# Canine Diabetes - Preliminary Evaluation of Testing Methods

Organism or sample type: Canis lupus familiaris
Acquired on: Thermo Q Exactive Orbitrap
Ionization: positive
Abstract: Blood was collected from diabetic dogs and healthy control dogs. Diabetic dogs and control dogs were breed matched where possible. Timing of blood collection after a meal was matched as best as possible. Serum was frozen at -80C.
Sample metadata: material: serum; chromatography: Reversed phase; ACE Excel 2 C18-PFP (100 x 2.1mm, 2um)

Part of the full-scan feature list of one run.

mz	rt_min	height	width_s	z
283.0322	1.42	9.1e4	3	-
101.5276	1.43	1.4e5	58	-
160.0258	1.43	1.0e5	3	-
144.9999	1.43	8.4e4	57	-
102.5182	1.43	7.9e4	10	-
209.0553	1.45	3.3e5	4	-
170.5146	1.45	1.8e5	4	-
162.5282	1.45	1.6e5	4	-
176.0552	1.45	1.5e5	4	-
155.0446	1.45	1.5e5	4	-
329.0286	1.45	1.4e5	4	-
183.0419	1.45	1.2e5	4	-
131.0449	1.45	1.1e5	6	-
179.0450	1.45	9.6e4	3	-
229.1177	1.46	8.2e4	5	-
174.0384	1.48	3.8e5	4	-
156.0628	1.48	1.5e5	4	-
212.1026	1.48	1.5e5	5	-
206.1021	1.48	8.7e4	3	-
89.0598	1.48	8.0e4	6	-
128.0705	1.49	3.9e5	6	1
176.1278	1.49	2.5e5	5	-
124.0968	1.49	2.1e5	4	-
107.0703	1.49	2.0e5	4	-
150.0772	1.49	1.3e5	3	-
208.0940	1.49	1.2e5	5	-
121.0720	1.52	1.3e5	8	-
88.5209	1.52	8.7e4	20	-
97.5337	1.52	7.7e4	8	-
159.0762	1.53	3.2e5	4	-
137.0266	1.53	2.9e5	4	-
131.0338	1.53	1.5e5	4	-
154.0973	1.55	1.3e5	3	-
202.1071	1.56	2.8e5	8	-
157.0468	1.56	8.8e4	6	-
181.0525	1.56	7.3e4	4	-
569.1806	1.57	8.7e5	4	1
112.0869	1.57	3.0e5	3	-
135.9452	1.57	2.3e5	64	-
111.0391	1.57	2.1e5	7	-
186.0470	1.57	1.7e5	5	-
70.0652	1.57	1.2e5	5	-
410.0173	1.57	9.8e4	5	-
73.0282	1.57	9.5e4	4	-
190.0020	1.57	9.3e4	13	-
247.1749	1.57	8.4e4	2	-
293.0762	1.58	5.6e5	4	2
358.0550	1.58	4.6e5	5	1
143.0580	1.58	3.1e5	4	-
429.6243	1.58	2.8e5	3	2
320.1079	1.58	2.5e5	5	-
413.1629	1.58	2.5e5	5	1
171.0397	1.58	1.8e5	5	-
302.0973	1.58	1.8e5	5	-
108.5363	1.58	1.8e5	6	-
184.0714	1.58	1.6e5	4	-
257.0995	1.58	1.5e5	5	-
81.0445	1.58	1.5e5	5	-
391.1816	1.58	1.3e5	5	1
374.0262	1.58	1.3e5	5	-
138.0549	1.58	1.2e5	5	-
81.0142	1.58	1.1e5	50	-
163.9399	1.58	1.1e5	54	-
90.0197	1.58	1.0e5	46	-
258.1090	1.58	9.9e4	5	-
197.0793	1.58	8.3e4	5	-
133.0494	1.58	8.0e4	33	-
186.0756	1.58	7.9e4	5	-
517.1884	1.60	7.3e5	3	1
217.1291	1.60	5.8e5	4	1
348.0692	1.60	4.1e5	4	1
100.0328	1.60	3.5e5	51	-
169.0605	1.60	1.4e5	5	-
263.1712	1.60	1.2e5	3	-
116.5283	1.60	1.1e5	6	-
154.0609	1.61	3.0e5	4	-
162.0071	1.61	2.7e5	76	-
539.1702	1.61	1.3e5	3	-
88.5248	1.61	1.3e5	49	-
266.0740	1.61	7.6e4	4	-
259.1283	1.62	1.9e5	6	-
153.9555	1.62	1.1e5	64	-
129.0656	1.62	8.2e4	7	-
174.1122	1.64	1.8e5	6	-
158.1173	1.65	2.6e5	4	-
131.0338	1.65	2.1e5	5	-
106.0413	1.65	1.4e5	3	-
115.0466	1.65	1.4e5	4	-
175.0275	1.65	1.1e5	4	-
111.0917	1.67	2.7e5	4	-
86.0965	1.67	1.6e5	5	-
168.0147	1.67	1.3e5	4	-
149.0814	1.67	1.0e5	5	-
103.5386	1.67	8.6e4	4	-
118.0499	1.68	2.8e5	5	-
140.0314	1.68	8.3e4	3	-
155.0813	1.70	4.1e5	3	-
269.1238	1.70	1.5e5	4	-
160.9720	1.70	1.0e5	76	-
103.0501	1.71	2.5e5	82	-
125.0319	1.71	1.4e5	3	-
227.1385	1.71	1.3e5	4	-
199.1047	1.71	1.0e5	3	-
260.0871	1.72	1.9e5	4	-
128.0455	1.72	1.1e5	4	-
150.0581	1.74	7.7e5	6	1
120.0654	1.74	3.4e5	4	-
130.0337	1.74	3.1e5	3	-
184.0577	1.74	2.2e5	4	-
172.0399	1.74	2.0e5	6	-
158.1286	1.74	1.3e5	4	-
195.1157	1.74	1.2e5	6	-
165.0995	1.74	8.1e4	5	-
118.5257	1.74	8.1e4	4	-
89.0710	1.75	1.3e5	5	-
188.0913	1.75	7.3e4	5	-
234.9463	1.76	9.7e4	31	-
160.0965	1.76	9.3e4	6	-
154.9319	1.76	7.6e4	28	-
132.1018	1.76	7.5e4	6	-
144.5410	1.78	2.1e5	4	-
174.1122	1.78	9.8e4	5	-
189.1229	1.78	9.6e4	4	-
231.0834	1.79	7.1e5	3	1
153.5464	1.79	3.9e5	4	-
226.1280	1.79	3.4e5	4	-
258.1079	1.79	2.2e5	4	-
143.1064	1.79	1.1e5	43	-
156.0653	1.79	1.1e5	5	-
209.1014	1.79	9.5e4	4	-
208.0633	1.81	8.5e5	4	1
148.0965	1.81	6.9e5	4	-
143.5390	1.81	6.6e5	4	-
84.0443	1.81	5.9e5	5	-
229.9741	1.81	5.4e5	5	1
123.0258	1.81	5.2e5	5	-
109.0284	1.81	5.1e5	5	-
100.0231	1.81	4.6e5	4	-
111.5311	1.81	4.3e5	5	-
120.5363	1.81	4.0e5	4	-
190.0818	1.81	3.9e5	5	-
232.0123	1.81	3.5e5	4	-
178.5414	1.81	3.1e5	3	-
270.9997	1.81	2.8e5	4	-
214.0018	1.81	2.7e5	5	-
146.0415	1.81	2.7e5	5	-
230.0451	1.81	2.6e5	3	-
132.0309	1.81	2.5e5	4	-
125.5285	1.81	2.5e5	5	-
114.0206	1.81	2.2e5	5	-
135.0356	1.81	2.1e5	4	-
253.1209	1.81	1.5e5	4	-
189.0866	1.81	1.5e5	4	-
169.5363	1.81	1.4e5	3	-
201.0865	1.81	1.3e5	5	-
91.0178	1.81	1.0e5	5	-
176.1277	1.81	9.7e4	4	-
175.1072	1.81	9.2e4	4	-
255.0282	1.81	8.7e4	4	-
252.9875	1.81	8.4e4	4	-
227.9976	1.81	7.7e4	3	-
185.0302	1.82	1.4e5	4	-
180.0686	1.82	1.1e5	4	-
164.0736	1.82	1.1e5	4	-
204.0974	1.83	8.2e5	3	1
142.0975	1.83	1.9e5	4	-
122.5283	1.85	1.2e5	4	-
147.0649	1.85	1.1e5	5	-
145.1333	1.86	3.8e5	4	-
188.1278	1.86	3.4e5	5	1
172.9425	1.86	2.4e5	28	-
195.9584	1.86	2.3e5	28	-
290.1339	1.86	1.1e5	4	-
110.0600	1.86	1.1e5	5	-
190.9529	1.86	1.1e5	28	-
142.9384	1.86	8.1e4	29	-
211.9307	1.88	8.9e4	29	-
213.9688	1.88	8.7e4	27	-
154.0861	1.88	8.0e4	5	-
114.0549	1.89	8.3e5	6	1
177.1230	1.89	9.2e4	5	-
156.1018	1.89	8.3e4	5	-
210.0603	1.90	5.4e5	4	-
154.0472	1.90	4.3e5	4	-
129.0181	1.90	3.5e5	5	-
145.5126	1.90	3.3e5	5	-
215.0157	1.90	2.3e5	5	-
150.0541	1.90	2.1e5	3	-
147.0286	1.90	2.0e5	5	-
175.0233	1.90	1.5e5	5	-
172.0965	1.90	1.5e5	4	-
131.9740	1.90	1.3e5	63	-
154.5178	1.90	1.1e5	4	-
193.0340	1.90	1.1e5	4	-
157.0207	1.90	9.7e4	4	-
176.9803	1.90	8.9e4	63	-
146.0809	1.92	4.5e5	6	1
121.0719	1.92	2.3e5	11	-
120.0766	1.92	1.3e5	63	-
147.0761	1.92	1.2e5	4	-
